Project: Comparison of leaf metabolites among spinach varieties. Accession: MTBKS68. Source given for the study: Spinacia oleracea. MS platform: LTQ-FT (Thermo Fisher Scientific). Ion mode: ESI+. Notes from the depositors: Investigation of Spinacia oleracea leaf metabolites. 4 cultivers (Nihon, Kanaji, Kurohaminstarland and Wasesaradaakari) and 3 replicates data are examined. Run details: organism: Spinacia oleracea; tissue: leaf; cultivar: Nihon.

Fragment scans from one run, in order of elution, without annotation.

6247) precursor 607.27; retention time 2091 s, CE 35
575.30 : 34; 396.25 : 62; 395.20 : 1000; 363.19 : 75

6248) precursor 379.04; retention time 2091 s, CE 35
310.96 : 1000; 309.98 : 308

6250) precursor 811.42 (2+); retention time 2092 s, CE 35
1222.45 : 99; 1221.48 : 44; 1166.61 : 54; 1165.50 : 179; 1164.43 : 91; 1066.48 : 77; 1065.44 : 45; 793.62 : 117; 788.47 : 247; 738.06 : 51; 737.41 : 312; 736.75 : 1000; 728.57 : 42; 727.85 : 42; 722.95 : 203; 680.31 : 677; 667.13 : 39; 666.21 : 183

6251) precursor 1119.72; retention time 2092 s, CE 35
1101.54 : 1000; 1073.06 : 698; 1061.84 : 219; 1023.01 : 374; 927.44 : 894; 903.53 : 694; 810.55 : 646; 614.37 : 795; 606.25 : 484; 354.16 : 311

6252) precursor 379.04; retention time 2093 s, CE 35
311.03 : 1000; 310.13 : 429

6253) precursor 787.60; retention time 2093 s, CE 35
770.54 : 543; 769.44 : 512; 767.74 : 459; 740.66 : 397; 713.76 : 268; 634.99 : 814; 625.55 : 252; 596.40 : 1000; 525.26 : 494; 523.30 : 297; 509.18 : 356; 504.99 : 549; 503.24 : 397; 498.76 : 599; 421.48 : 246; 396.55 : 307; 346.87 : 297; 296.25 : 558

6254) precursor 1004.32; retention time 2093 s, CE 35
996.91 : 400; 964.34 : 273; 936.83 : 1000; 935.43 : 137; 893.16 : 585; 872.21 : 93; 856.43 : 107; 489.08 : 226

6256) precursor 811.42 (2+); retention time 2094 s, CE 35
1222.49 : 77; 1166.51 : 38; 1165.52 : 145; 1164.61 : 66; 1066.50 : 47; 1065.34 : 29; 995.41 : 35; 994.42 : 24; 793.94 : 50; 793.24 : 39; 788.48 : 172; 737.88 : 53; 736.90 : 1000; 727.97 : 47; 722.85 : 124; 680.94 : 120; 680.16 : 343; 666.30 : 128

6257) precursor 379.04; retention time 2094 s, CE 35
311.01 : 1000; 310.13 : 398

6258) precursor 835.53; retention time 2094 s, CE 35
822.22 : 113; 818.26 : 105; 817.57 : 80; 813.47 : 89; 812.76 : 98; 803.85 : 89; 802.89 : 1000; 794.37 : 232; 780.51 : 90; 758.82 : 102; 753.43 : 305; 752.75 : 454; 739.19 : 83; 722.46 : 74; 697.44 : 81; 696.24 : 213; 685.17 : 87; 573.40 : 79

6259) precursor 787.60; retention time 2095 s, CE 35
770.72 : 325; 769.07 : 151; 740.72 : 288; 736.25 : 453; 729.43 : 224; 728.11 : 413; 707.20 : 543; 699.44 : 260; 688.16 : 941; 680.52 : 384; 670.04 : 622; 596.14 : 219; 525.58 : 412; 524.47 : 1000; 523.74 : 474; 505.33 : 680; 504.43 : 209; 361.11 : 173

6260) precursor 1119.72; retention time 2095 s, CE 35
984.31 : 1000; 957.38 : 382

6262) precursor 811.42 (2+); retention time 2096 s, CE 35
1222.54 : 80; 1221.73 : 36; 1166.63 : 47; 1165.44 : 146; 1164.51 : 77; 1066.52 : 54; 1065.63 : 48; 995.41 : 29; 793.98 : 80; 793.18 : 33; 788.52 : 185; 736.92 : 1000; 727.97 : 52; 723.48 : 39; 722.76 : 102; 681.03 : 113; 680.23 : 400; 666.52 : 109

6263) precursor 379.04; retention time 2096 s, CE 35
311.10 : 1000; 310.14 : 462

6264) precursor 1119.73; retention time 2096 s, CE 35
1102.63 : 1000; 853.70 : 298; 836.60 : 390; 807.28 : 350; 652.29 : 441

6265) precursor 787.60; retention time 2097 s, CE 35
770.66 : 1000; 769.33 : 733; 759.06 : 314; 736.58 : 653; 721.88 : 824; 709.33 : 420; 688.10 : 383; 639.34 : 368; 603.38 : 294; 596.12 : 225; 525.00 : 441; 506.72 : 247; 505.46 : 510; 503.63 : 244; 485.21 : 322; 479.64 : 264; 445.00 : 619; 405.10 : 602

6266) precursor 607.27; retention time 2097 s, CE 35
575.32 : 25; 396.26 : 49; 395.24 : 1000; 363.21 : 84

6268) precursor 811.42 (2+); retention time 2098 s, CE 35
1223.63 : 31; 1222.56 : 90; 1221.59 : 31; 1166.55 : 44; 1165.55 : 154; 1164.56 : 74; 1066.54 : 83; 1065.58 : 35; 994.36 : 34; 793.81 : 89; 788.49 : 196; 737.08 : 1000; 736.34 : 121; 728.09 : 73; 723.60 : 48; 722.73 : 94; 680.33 : 489; 666.39 : 160

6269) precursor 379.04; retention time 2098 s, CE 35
311.02 : 1000; 310.13 : 383

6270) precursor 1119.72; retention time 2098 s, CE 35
1084.71 : 219; 1059.73 : 208; 972.12 : 487; 938.39 : 487; 935.63 : 1000; 751.09 : 280; 650.83 : 234

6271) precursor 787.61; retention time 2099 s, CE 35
770.51 : 307; 769.63 : 887; 741.00 : 590; 722.78 : 641; 625.26 : 642; 611.30 : 206; 609.07 : 806; 602.52 : 473; 596.34 : 568; 575.37 : 286; 524.21 : 245; 522.22 : 296; 521.05 : 386; 507.44 : 325; 503.48 : 230; 445.21 : 346; 409.02 : 247; 255.54 : 1000

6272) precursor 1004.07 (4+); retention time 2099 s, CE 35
1241.38 : 256; 1234.22 : 801; 1203.02 : 421; 1106.26 : 568; 985.48 : 107; 975.65 : 51; 855.70 : 375; 841.21 : 729; 758.01 : 610; 690.59 : 1000; 643.39 : 56; 355.16 : 347

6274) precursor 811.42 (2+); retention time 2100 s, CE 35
1222.18 : 54; 1166.53 : 62; 1165.54 : 207; 1164.68 : 83; 1066.42 : 59; 1065.43 : 46; 995.41 : 37; 793.58 : 154; 788.99 : 95; 788.27 : 166; 737.45 : 329; 736.75 : 1000; 728.04 : 48; 722.80 : 117; 681.01 : 225; 680.21 : 540; 666.84 : 70; 666.21 : 147

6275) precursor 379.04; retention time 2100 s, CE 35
310.95 : 1000; 309.99 : 323

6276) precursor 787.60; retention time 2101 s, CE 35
773.84 : 1000; 770.12 : 428; 738.72 : 403; 727.61 : 149; 716.80 : 216; 713.33 : 159; 695.06 : 881; 625.03 : 344; 562.10 : 502; 525.67 : 172; 524.53 : 275; 523.25 : 197; 521.91 : 235; 507.43 : 307; 504.55 : 134; 425.46 : 216; 358.18 : 329; 309.08 : 144

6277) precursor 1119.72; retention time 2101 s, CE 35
1021.46 : 1000; 994.46 : 786; 875.20 : 571; 740.70 : 317

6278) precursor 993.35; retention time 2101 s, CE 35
949.15 : 1000; 945.28 : 511; 934.75 : 564; 918.38 : 631; 905.85 : 322; 893.79 : 229; 877.45 : 297; 850.22 : 229; 830.93 : 253; 822.31 : 265; 821.46 : 961; 811.75 : 283; 765.15 : 536; 756.39 : 545; 737.38 : 596; 701.00 : 281; 700.31 : 233; 665.67 : 243

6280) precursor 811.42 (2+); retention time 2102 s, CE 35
1222.65 : 56; 1221.91 : 46; 1166.56 : 42; 1165.53 : 138; 1164.71 : 96; 1066.54 : 63; 793.55 : 94; 789.07 : 55; 788.31 : 135; 737.08 : 1000; 736.26 : 82; 728.08 : 73; 723.41 : 47; 722.70 : 111; 680.96 : 125; 680.22 : 405; 667.01 : 40; 666.25 : 140

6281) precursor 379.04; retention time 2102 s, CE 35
310.97 : 1000; 309.98 : 307

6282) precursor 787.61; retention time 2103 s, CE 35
778.41 : 387; 769.69 : 502; 768.48 : 227; 742.42 : 612; 653.22 : 217; 624.97 : 1000; 595.92 : 167; 589.81 : 198; 584.25 : 246; 567.09 : 236; 524.29 : 616; 523.60 : 138; 522.44 : 208; 506.23 : 214; 505.24 : 420; 503.49 : 153; 502.24 : 240; 283.03 : 567

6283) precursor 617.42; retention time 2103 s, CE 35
599.42 : 256; 581.32 : 74; 525.43 : 1000; 511.31 : 36; 507.36 : 26; 419.44 : 29; 413.18 : 26; 391.39 : 36; 364.20 : 39; 299.27 : 22; 275.25 : 23; 233.29 : 30; 225.12 : 41; 221.22 : 107; 209.16 : 30; 197.27 : 21

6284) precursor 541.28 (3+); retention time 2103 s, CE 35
736.48 : 1000; 680.05 : 43; 525.82 : 52; 509.55 : 91; 497.73 : 29; 491.43 : 102

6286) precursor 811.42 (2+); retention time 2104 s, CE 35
1223.58 : 40; 1222.52 : 92; 1166.67 : 45; 1165.54 : 194; 1164.54 : 87; 1066.55 : 56; 1065.39 : 46; 995.27 : 34; 793.62 : 110; 788.50 : 244; 737.45 : 310; 736.75 : 1000; 728.00 : 56; 722.89 : 162; 681.43 : 30; 680.52 : 444; 679.90 : 169; 666.34 : 196

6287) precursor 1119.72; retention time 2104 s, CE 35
1101.58 : 185; 995.48 : 400; 972.54 : 227; 877.64 : 65; 859.70 : 485; 827.52 : 1000; 796.66 : 668; 795.17 : 218; 665.34 : 230

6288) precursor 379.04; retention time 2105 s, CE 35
310.97 : 1000; 310.01 : 292

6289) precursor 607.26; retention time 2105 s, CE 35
575.21 : 27; 396.30 : 75; 395.22 : 1000; 363.23 : 86

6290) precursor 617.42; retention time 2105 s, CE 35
599.39 : 319; 581.36 : 97; 543.27 : 23; 525.33 : 1000; 511.34 : 39; 433.14 : 23; 405.19 : 43; 390.54 : 23; 373.24 : 25; 364.15 : 72; 247.23 : 36; 235.37 : 36; 233.28 : 27; 225.17 : 45; 223.15 : 24; 221.23 : 98; 209.16 : 24; 207.28 : 34

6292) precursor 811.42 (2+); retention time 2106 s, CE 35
1222.71 : 97; 1221.90 : 75; 1165.54 : 217; 1164.56 : 132; 1066.49 : 69; 1065.67 : 63; 995.51 : 56; 793.75 : 101; 788.46 : 233; 737.48 : 351; 736.74 : 1000; 727.89 : 52; 723.08 : 165; 722.39 : 48; 680.46 : 626; 679.77 : 137; 666.97 : 52; 666.27 : 160

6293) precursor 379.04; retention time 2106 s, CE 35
311.05 : 1000; 310.02 : 355

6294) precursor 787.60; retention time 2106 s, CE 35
756.44 : 239; 743.28 : 298; 736.94 : 996; 728.29 : 324; 713.69 : 331; 699.08 : 371; 697.66 : 281; 680.12 : 1000; 625.65 : 319; 612.45 : 479; 611.51 : 576; 607.43 : 346; 573.66 : 707; 523.31 : 335; 505.36 : 748; 503.43 : 524; 482.65 : 542; 316.63 : 430

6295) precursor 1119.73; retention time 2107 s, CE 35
1101.85 : 1000; 1029.00 : 523; 827.67 : 231; 707.49 : 318

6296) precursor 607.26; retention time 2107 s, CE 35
575.19 : 27; 396.16 : 57; 395.21 : 1000; 363.17 : 83

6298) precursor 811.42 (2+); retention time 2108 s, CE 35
1222.51 : 115; 1166.52 : 61; 1165.51 : 290; 1164.44 : 100; 1066.39 : 76; 995.49 : 39; 801.95 : 38; 793.66 : 89; 788.52 : 291; 737.45 : 316; 736.72 : 1000; 728.63 : 36; 727.78 : 52; 723.03 : 178; 680.48 : 615; 679.77 : 140; 666.96 : 58; 666.20 : 175

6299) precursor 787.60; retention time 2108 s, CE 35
778.03 : 283; 770.30 : 141; 759.39 : 173; 751.61 : 448; 734.92 : 189; 721.94 : 431; 691.30 : 206; 624.98 : 356; 595.08 : 236; 583.13 : 114; 543.89 : 484; 523.21 : 431; 522.58 : 1000; 493.33 : 336; 443.24 : 146; 397.24 : 205; 331.04 : 119; 270.86 : 174

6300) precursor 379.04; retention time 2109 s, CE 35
310.95 : 1000; 310.00 : 315

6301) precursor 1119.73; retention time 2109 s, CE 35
972.46 : 172; 809.63 : 157; 765.56 : 1000; 665.60 : 624; 486.33 : 720

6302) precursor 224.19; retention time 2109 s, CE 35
215.48 : 33; 210.07 : 47; 208.11 : 1000; 207.14 : 824; 182.98 : 384; 180.14 : 23; 178.20 : 82; 168.31 : 27; 165.12 : 66; 162.13 : 27; 154.08 : 24; 153.11 : 25; 127.06 : 39

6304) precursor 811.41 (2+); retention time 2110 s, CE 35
1222.46 : 84; 1166.59 : 47; 1165.54 : 179; 1164.50 : 99; 1066.50 : 61; 1065.47 : 41; 793.54 : 105; 788.99 : 58; 788.28 : 130; 737.96 : 55; 736.98 : 1000; 736.34 : 135; 727.78 : 47; 723.42 : 37; 722.77 : 109; 680.92 : 153; 680.16 : 429; 666.28 : 135

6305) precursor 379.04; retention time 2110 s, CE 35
310.99 : 1000; 310.01 : 298

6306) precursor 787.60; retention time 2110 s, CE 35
767.73 : 250; 764.34 : 835; 737.58 : 297; 728.20 : 866; 713.98 : 1000; 692.29 : 344; 681.83 : 570; 680.85 : 337; 658.34 : 465; 625.20 : 358; 553.46 : 827; 525.31 : 598; 524.69 : 394; 522.99 : 484; 507.87 : 418; 505.36 : 292; 504.34 : 476; 393.21 : 505

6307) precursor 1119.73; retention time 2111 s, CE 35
1100.84 : 431; 957.29 : 1000; 939.26 : 743; 779.46 : 352; 486.22 : 350

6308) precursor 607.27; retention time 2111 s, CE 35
575.23 : 24; 396.29 : 53; 395.23 : 1000; 363.16 : 89

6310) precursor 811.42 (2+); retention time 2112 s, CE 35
1222.48 : 68; 1221.63 : 37; 1166.57 : 62; 1165.55 : 170; 1164.57 : 85; 1066.52 : 79; 1065.41 : 46; 793.57 : 83; 788.47 : 235; 737.99 : 58; 737.37 : 294; 736.70 : 1000; 727.93 : 54; 723.38 : 78; 722.77 : 121; 681.14 : 109; 680.25 : 538; 666.16 : 123

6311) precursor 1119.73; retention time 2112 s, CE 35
957.46 : 1000; 939.53 : 201; 836.98 : 809; 792.56 : 595

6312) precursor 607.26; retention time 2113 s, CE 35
575.26 : 27; 396.18 : 61; 395.22 : 1000; 363.21 : 86

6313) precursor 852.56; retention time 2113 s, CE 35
834.42 : 436; 790.04 : 658; 698.39 : 872; 691.62 : 152; 689.86 : 237; 650.33 : 902; 632.26 : 767; 625.46 : 419; 557.16 : 1000; 533.05 : 293; 513.20 : 277; 505.66 : 587; 439.33 : 530

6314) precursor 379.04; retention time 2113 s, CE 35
310.95 : 1000; 309.99 : 309

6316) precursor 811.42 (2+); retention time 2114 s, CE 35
1222.56 : 56; 1221.67 : 42; 1166.46 : 50; 1165.49 : 145; 1164.47 : 67; 1066.46 : 69; 1065.41 : 39; 793.63 : 82; 788.93 : 68; 788.28 : 109; 737.90 : 39; 736.94 : 1000; 728.20 : 65; 723.54 : 36; 722.78 : 104; 680.91 : 165; 680.20 : 446; 666.54 : 127

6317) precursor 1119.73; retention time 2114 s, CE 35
624.11 : 1000

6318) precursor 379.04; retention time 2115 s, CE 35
310.96 : 1000; 309.99 : 316
